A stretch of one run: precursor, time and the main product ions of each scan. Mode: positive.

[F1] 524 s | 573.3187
• 81.0332 : 14
• 120.9372 : 13
• 125.0605 : 14
• 243.1784 : 17
• 261.1779 : 16
• 323.0860 : 16
• 345.2383 : 70
• 346.2423 : 22
• 349.1396 : 100
• 350.1549 : 10
• 366.9258 : 10
• 380.0679 : 16
• 457.0797 : 13
• 560.5616 : 12

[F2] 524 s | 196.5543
• 119.0495 : 13
• 124.0167 : 12
• 134.0210 : 28
• 137.0695 : 10
• 143.0267 : 53
• 152.0329 : 31
• 161.0366 : 87
• 161.1843 : 10
• 164.0522 : 13
• 170.0429 : 100
• 173.0477 : 27
• 179.0485 : 21
• 182.0551 : 19
• 193.0569 : 19

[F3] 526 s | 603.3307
• 81.0311 : 11
• 125.0587 : 47
• 155.0686 : 10
• 177.0551 : 9
• 213.0520 : 12
• 243.1756 : 20
• 259.0977 : 9
• 281.0804 : 19
• 343.2310 : 18
• 345.2411 : 62
• 346.2462 : 17
• 349.1418 : 100
• 350.1406 : 12
• 526.1187 : 8

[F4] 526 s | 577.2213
• 153.0034 : 5
• 221.0261 : 5
• 225.0378 : 5
• 242.9180 : 5
• 244.1763 : 7
• 296.1976 : 5
• 335.0355 : 5
• 346.1730 : 5
• 346.2481 : 14
• 349.1414 : 100
• 350.1451 : 20
• 446.8069 : 6
• 460.1715 : 6
• 521.2483 : 5

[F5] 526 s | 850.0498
• 134.9254 : 11
• 140.0748 : 14
• 155.0094 : 11
• 183.1249 : 12
• 187.9464 : 13
• 221.9579 : 11
• 243.9523 : 14
• 245.9386 : 13
• 420.5015 : 13
• 478.4875 : 11
• 540.8860 : 13
• 600.8878 : 11
• 675.9931 : 11
• 808.0049 : 100

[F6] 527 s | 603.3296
• 81.0302 : 51
• 125.0586 : 21
• 189.0537 : 9
• 243.1699 : 24
• 277.0739 : 10
• 280.1291 : 10
• 281.0795 : 25
• 313.1998 : 14
• 343.2334 : 10
• 345.2398 : 70
• 346.2459 : 22
• 347.2497 : 17
• 349.1411 : 100
• 379.0724 : 12

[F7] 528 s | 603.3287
• 81.0327 : 19
• 125.0572 : 9
• 143.0733 : 8
• 243.1724 : 27
• 261.1892 : 9
• 281.0797 : 9
• 335.0092 : 8
• 343.0679 : 10
• 345.2393 : 100
• 346.2433 : 37
• 349.1375 : 63
• 399.1117 : 7
• 478.5357 : 7
• 559.0984 : 7

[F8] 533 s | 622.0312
• 125.0594 : 6
• 145.0547 : 7
• 223.9333 : 6
• 224.9572 : 6
• 243.1330 : 6
• 271.9370 : 10
• 401.0788 : 8
• 401.1123 : 6
• 411.9881 : 8
• 477.9879 : 6
• 539.9969 : 7
• 541.0013 : 7
• 558.0588 : 6
• 622.0255 : 100

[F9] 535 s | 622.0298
• 123.0424 : 8
• 125.0613 : 8
• 211.9020 : 7
• 215.8997 : 8
• 245.9359 : 10
• 289.9890 : 8
• 305.1310 : 8
• 313.0972 : 9
• 331.9646 : 8
• 339.2133 : 10
• 346.0580 : 9
• 455.9846 : 7
• 506.9133 : 7
• 622.0296 : 100

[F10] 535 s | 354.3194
• 74.9816 : 33
• 75.0239 : 27
• 95.0921 : 28
• 96.0180 : 26
• 155.0862 : 29
• 259.9253 : 26
• 298.9239 : 34
• 314.8884 : 29
• 321.1039 : 26
• 331.0414 : 38
• 331.3132 : 37
• 349.0652 : 100
• 350.0807 : 47
• 354.3152 : 33

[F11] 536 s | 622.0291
• 83.0875 : 7
• 115.0858 : 5
• 207.1030 : 5
• 228.9349 : 5
• 229.9222 : 12
• 248.0026 : 6
• 263.9443 : 5
• 277.1766 : 5
• 282.0815 : 5
• 285.9505 : 6
• 377.2939 : 6
• 395.1222 : 5
• 454.0153 : 6
• 622.0300 : 100

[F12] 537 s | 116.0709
• 115.0532 : 4
• 115.9635 : 15
• 116.0702 : 100

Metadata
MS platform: maXis 4G
Study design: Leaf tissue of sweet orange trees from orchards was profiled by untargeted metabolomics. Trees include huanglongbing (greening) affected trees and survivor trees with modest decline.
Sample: run type: blank; method: maXis 4G LC-MS
Data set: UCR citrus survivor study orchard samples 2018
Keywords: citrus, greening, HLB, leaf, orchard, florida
